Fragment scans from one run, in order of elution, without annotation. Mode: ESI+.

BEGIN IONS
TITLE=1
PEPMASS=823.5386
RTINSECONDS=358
373.244 6
415.284 12
431.250 68
432.242 14
437.191 18
437.264 96
449.256 34
450.255 11
467.270 21
468.264 7
534.335 6
548.271 6
600.383 6
609.401 6
627.393 26
627.893 17
628.402 7
823.540 100
END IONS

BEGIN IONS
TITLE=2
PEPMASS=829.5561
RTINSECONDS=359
184.072 6
415.281 7
437.193 24
437.264 100
438.268 28
829.559 5
END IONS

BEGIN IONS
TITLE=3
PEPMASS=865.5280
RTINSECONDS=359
80.948 12
169.074 8
238.186 6
366.142 6
415.281 7
433.296 6
437.257 10
438.274 7
473.189 8
473.241 100
474.241 34
475.145 5
475.239 44
476.247 10
559.213 6
635.389 5
746.699 6
823.563 8
END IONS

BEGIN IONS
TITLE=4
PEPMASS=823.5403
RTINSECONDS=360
226.113 8
261.039 8
357.283 8
379.238 12
415.294 9
431.254 50
432.267 15
437.188 9
437.263 47
449.255 9
467.280 9
626.396 8
627.409 11
627.891 23
628.403 15
697.016 7
765.331 8
823.534 100
END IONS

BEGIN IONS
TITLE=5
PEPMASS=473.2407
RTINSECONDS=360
80.947 15
107.084 9
211.143 10
357.269 12
394.847 10
395.225 27
413.249 28
415.242 9
415.281 100
431.248 61
431.710 9
433.290 12
437.266 38
438.287 12
449.254 37
450.271 9
451.268 17
467.269 17
END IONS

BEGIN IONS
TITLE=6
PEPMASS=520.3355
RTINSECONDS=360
104.106 32
110.064 18
161.133 12
184.073 96
337.273 13
395.225 22
396.232 14
413.241 28
414.237 22
431.248 94
432.252 14
449.257 100
450.261 44
467.270 57
468.272 13
471.267 11
475.214 12
477.250 18
END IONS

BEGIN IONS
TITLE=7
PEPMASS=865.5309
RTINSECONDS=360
80.949 9
82.944 15
153.053 9
241.049 9
250.223 8
285.155 7
312.217 7
313.107 8
364.822 7
437.267 42
438.272 13
473.239 100
474.240 31
475.240 66
476.239 27
609.313 8
652.209 9
863.523 8
END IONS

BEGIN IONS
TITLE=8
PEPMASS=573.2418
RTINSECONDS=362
128.956 7
186.120 7
228.846 7
235.014 13
236.922 7
437.266 100
438.259 13
438.864 12
449.254 7
451.283 12
455.292 9
468.271 8
478.312 7
505.247 7
506.249 10
527.980 7
532.198 7
571.471 7
END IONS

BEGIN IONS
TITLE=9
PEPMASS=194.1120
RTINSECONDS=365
107.049 74
124.054 11
125.967 5
133.078 11
134.099 7
134.830 4
135.043 100
164.076 6
194.108 8
END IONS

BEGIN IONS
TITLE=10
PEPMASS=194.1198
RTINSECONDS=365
77.039 5
79.053 10
85.947 18
105.068 6
107.050 48
108.050 10
135.043 100
136.053 7
153.101 6
174.105 6
181.043 5
192.106 6
194.117 10
END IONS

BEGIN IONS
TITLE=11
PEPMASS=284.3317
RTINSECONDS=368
109.100 11
132.087 10
160.974 9
167.950 9
174.955 9
238.213 9
264.142 9
278.940 5
282.298 11
284.333 100
END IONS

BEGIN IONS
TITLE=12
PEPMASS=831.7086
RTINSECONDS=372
97.102 8
124.998 11
134.018 8
158.967 6
184.073 100
185.076 11
216.939 18
238.929 8
251.083 6
264.275 9
265.098 6
288.922 12
290.088 6
384.730 7
556.886 10
557.166 7
624.873 11
644.561 9
END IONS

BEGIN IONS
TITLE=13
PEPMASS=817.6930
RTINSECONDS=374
86.099 7
90.978 4
184.072 100
185.075 21
186.078 5
200.952 10
205.035 4
208.005 5
232.908 4
234.915 5
249.158 4
278.910 6
310.927 5
538.081 4
608.860 4
652.819 5
815.698 7
END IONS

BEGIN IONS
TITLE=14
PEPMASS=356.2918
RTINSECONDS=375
78.983 63
81.069 37
91.978 35
95.086 75
107.083 75
119.054 38
119.084 75
135.045 35
145.101 44
161.133 57
193.125 52
199.144 43
215.180 51
221.152 100
227.143 46
250.167 39
321.270 45
351.292 40
END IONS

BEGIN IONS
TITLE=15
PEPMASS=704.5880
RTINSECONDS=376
86.094 7
104.106 7
110.069 5
158.966 9
184.073 100
185.075 7
213.194 4
226.949 11
336.917 4
356.072 6
359.025 5
362.879 5
663.955 4
670.891 5
END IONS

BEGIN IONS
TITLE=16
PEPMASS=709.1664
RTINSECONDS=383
184.072 49
212.103 14
327.916 11
332.195 14
369.195 9
404.932 10
415.057 14
416.816 10
433.936 8
438.183 9
442.898 11
451.130 9
457.118 9
575.035 10
643.997 8
663.405 9
707.167 100
709.164 27
END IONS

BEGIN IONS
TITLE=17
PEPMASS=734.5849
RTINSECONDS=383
128.952 7
173.018 6
184.073 100
186.078 6
200.951 15
226.953 8
252.267 11
261.920 6
311.152 8
341.208 7
343.136 7
352.914 9
362.870 9
422.855 8
478.325 9
599.147 8
620.624 9
644.009 7
END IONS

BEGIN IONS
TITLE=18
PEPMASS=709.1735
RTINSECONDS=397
87.099 9
104.107 10
107.050 7
158.960 7
184.073 73
184.981 8
185.073 15
200.954 12
226.950 14
297.276 7
411.757 11
488.869 8
533.335 9
544.204 9
582.865 9
707.172 100
707.479 20
709.168 77
END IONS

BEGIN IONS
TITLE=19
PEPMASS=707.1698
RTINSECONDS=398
86.096 4
184.072 100
185.075 8
200.951 4
707.171 20
END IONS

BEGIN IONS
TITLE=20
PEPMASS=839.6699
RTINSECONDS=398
146.983 13
174.950 8
184.072 100
226.951 29
430.914 10
521.197 8
654.619 43
655.622 20
656.596 14
657.602 18
777.592 9
778.614 28
779.607 24
780.583 15
781.577 12
837.474 9
837.685 23
839.663 14
END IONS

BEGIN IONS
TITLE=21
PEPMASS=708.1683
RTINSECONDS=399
104.106 8
125.000 9
175.150 6
184.073 100
185.080 8
186.073 5
200.950 8
238.224 4
304.132 4
336.922 4
380.339 5
414.792 4
436.849 5
455.916 5
555.058 5
565.533 5
566.584 5
708.170 57
END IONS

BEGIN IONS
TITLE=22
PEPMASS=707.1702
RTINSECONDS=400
184.072 100
185.077 7
226.951 4
707.167 18
END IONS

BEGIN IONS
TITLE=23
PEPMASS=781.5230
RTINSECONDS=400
108.085 14
146.982 14
184.071 34
233.081 11
252.877 10
343.124 9
379.208 10
441.300 10
559.525 10
598.537 12
599.499 11
601.512 15
608.810 12
619.121 12
722.544 14
723.516 11
778.520 12
781.528 100
END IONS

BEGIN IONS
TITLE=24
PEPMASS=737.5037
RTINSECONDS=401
124.986 4
126.053 5
138.050 5
184.072 100
185.080 6
200.951 7
203.055 4
204.086 5
226.899 4
226.952 6
264.928 5
599.500 5
683.502 6
737.498 31
END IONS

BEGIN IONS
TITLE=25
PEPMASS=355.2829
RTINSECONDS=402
83.058 8
96.993 9
97.104 9
99.029 7
105.035 9
129.072 10
149.093 8
152.081 9
159.085 7
169.086 10
170.110 8
176.146 7
184.075 9
187.152 9
225.178 7
226.950 9
297.182 11
355.281 100
END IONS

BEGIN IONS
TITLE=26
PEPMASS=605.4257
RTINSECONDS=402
106.964 7
128.954 15
184.078 6
184.884 6
200.952 74
210.052 8
211.030 7
224.869 6
226.952 17
238.930 7
242.940 7
253.871 8
284.815 6
377.225 7
384.774 7
482.461 9
603.388 11
605.422 100
END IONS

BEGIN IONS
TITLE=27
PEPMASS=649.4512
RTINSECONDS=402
184.889 18
200.949 8
216.915 8
242.939 13
264.268 9
265.104 7
291.193 8
310.922 18
315.189 15
333.275 11
401.897 8
437.200 8
592.834 11
614.937 8
619.880 8
646.514 9
647.453 9
649.452 100
END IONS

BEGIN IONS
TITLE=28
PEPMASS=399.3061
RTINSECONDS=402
86.097 9
101.059 10
123.081 5
147.117 6
184.070 8
263.034 6
264.266 8
332.230 5
355.267 9
397.329 7
399.310 100
END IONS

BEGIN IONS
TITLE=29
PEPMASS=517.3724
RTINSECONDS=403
80.949 7
128.953 7
145.100 7
174.951 6
225.037 6
236.146 10
247.136 10
252.877 7
273.150 6
312.834 7
315.190 5
316.293 8
344.228 8
355.098 6
514.509 6
515.267 5
515.348 11
517.367 100
END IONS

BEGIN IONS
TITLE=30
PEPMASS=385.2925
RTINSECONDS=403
83.058 6
95.087 8
123.075 10
144.995 9
156.143 5
167.081 9
169.082 7
184.887 6
211.090 7
213.851 11
225.048 16
257.078 6
259.088 7
264.259 7
318.960 8
343.125 7
382.451 8
385.294 100
END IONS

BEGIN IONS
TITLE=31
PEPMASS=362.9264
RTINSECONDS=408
90.977 100
91.053 8
97.014 9
113.099 9
132.990 8
149.020 9
158.965 50
163.110 8
169.160 6
184.887 19
189.135 8
259.857 7
264.100 8
268.305 8
272.157 8
295.144 10
322.059 8
END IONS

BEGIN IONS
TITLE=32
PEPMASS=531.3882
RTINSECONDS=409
90.976 22
153.092 9
158.966 20
192.924 7
200.951 12
226.953 8
256.265 6
273.163 6
283.271 11
284.259 6
284.824 7
347.008 6
385.770 6
458.374 7
465.339 8
529.383 10
529.494 6
531.389 100
END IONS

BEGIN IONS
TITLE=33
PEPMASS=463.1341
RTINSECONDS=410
90.975 17
133.101 9
158.963 14
207.033 22
223.062 64
225.045 66
260.995 11
267.003 18
281.052 38
284.809 9
293.136 9
299.061 100
300.065 31
301.069 10
355.071 10
417.258 11
461.297 10
461.360 11
END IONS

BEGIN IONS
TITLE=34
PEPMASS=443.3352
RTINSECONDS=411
84.050 6
107.968 6
109.066 5
128.950 4
133.885 7
190.924 5
195.111 5
224.879 9
250.177 6
252.877 6
284.857 8
345.271 5
372.167 6
377.251 7
423.331 8
438.910 5
440.513 6
443.333 100
END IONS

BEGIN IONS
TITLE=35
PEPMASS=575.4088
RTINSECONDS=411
90.977 16
168.071 6
184.884 6
203.028 8
226.952 9
267.259 6
300.921 6
317.182 7
327.187 9
371.161 10
373.157 7
388.844 6
437.200 6
437.270 11
505.263 8
513.213 8
573.494 9
575.417 100
END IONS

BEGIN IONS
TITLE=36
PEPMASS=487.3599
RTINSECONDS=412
139.077 7
146.999 7
158.962 10
177.014 7
184.888 5
211.102 7
226.949 11
256.260 7
274.146 5
284.265 6
298.125 5
433.369 4
438.272 5
441.300 6
455.229 7
485.109 17
485.391 5
487.362 100
END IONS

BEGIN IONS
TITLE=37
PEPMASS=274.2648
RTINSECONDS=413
88.077 100
106.091 66
123.066 38
142.957 35
162.100 48
186.101 45
210.070 40
217.040 42
221.121 56
230.158 63
230.242 39
232.154 38
233.093 31
254.243 43
256.261 84
272.264 39
272.323 58
END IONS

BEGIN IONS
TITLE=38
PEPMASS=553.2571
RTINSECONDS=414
128.954 8
149.918 8
157.066 10
167.108 10
278.038 6
284.810 11
302.830 6
354.833 6
406.341 7
418.304 5
419.189 11
437.260 7
445.291 6
458.161 9
485.105 7
550.630 40
551.621 15
553.256 100
END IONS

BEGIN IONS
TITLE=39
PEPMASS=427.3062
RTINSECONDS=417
90.976 61
109.031 4
126.057 5
158.963 58
167.103 4
185.069 4
185.891 5
189.019 4
226.953 11
257.048 5
267.194 5
302.143 5
357.143 6
367.170 4
371.117 5
425.286 24
425.422 4
427.304 100
END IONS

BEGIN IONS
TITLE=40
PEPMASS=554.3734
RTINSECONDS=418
82.950 12
158.962 21
173.153 15
198.969 13
200.955 17
216.921 18
226.950 21
380.163 10
422.177 10
443.975 10
469.102 12
506.431 13
551.505 10
551.638 55
552.099 10
552.611 13
552.851 10
554.372 100
END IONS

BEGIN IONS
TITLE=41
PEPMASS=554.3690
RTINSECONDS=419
90.976 19
163.000 13
200.953 17
216.924 28
226.952 37
252.881 10
253.106 10
264.265 11
284.834 12
396.244 12
418.985 11
444.343 10
508.994 10
517.121 11
551.614 29
552.370 24
552.635 22
554.369 100
END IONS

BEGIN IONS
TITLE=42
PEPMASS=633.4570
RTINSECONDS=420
90.976 6
106.959 7
116.083 11
126.970 7
158.964 46
226.950 100
252.262 6
264.266 36
265.129 6
278.207 6
288.138 7
294.862 8
360.984 7
362.848 9
405.351 9
446.180 6
631.441 7
633.449 82
END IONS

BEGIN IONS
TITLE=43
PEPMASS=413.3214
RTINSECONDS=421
91.977 9
119.089 13
181.148 5
235.173 8
263.192 9
335.148 8
371.170 9
381.153 7
393.233 8
411.286 8
411.381 13
413.326 100
END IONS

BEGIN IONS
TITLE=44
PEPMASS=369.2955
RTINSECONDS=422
81.069 7
90.973 7
91.058 8
109.026 9
142.949 6
164.924 4
179.065 6
184.889 23
221.114 9
246.176 4
285.299 5
309.162 3
322.851 6
367.172 5
369.294 100
END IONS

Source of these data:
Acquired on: maXis
Preparation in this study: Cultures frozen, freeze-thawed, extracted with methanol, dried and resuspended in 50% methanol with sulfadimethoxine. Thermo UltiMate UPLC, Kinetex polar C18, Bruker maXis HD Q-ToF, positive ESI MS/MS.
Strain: Fusobacterium periodonticum 1_A_54/D10
Run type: medium control
Extract: methanol
Medium: fecal culture medium with bile salts
Time: 72 h anaerobic incubation
Method: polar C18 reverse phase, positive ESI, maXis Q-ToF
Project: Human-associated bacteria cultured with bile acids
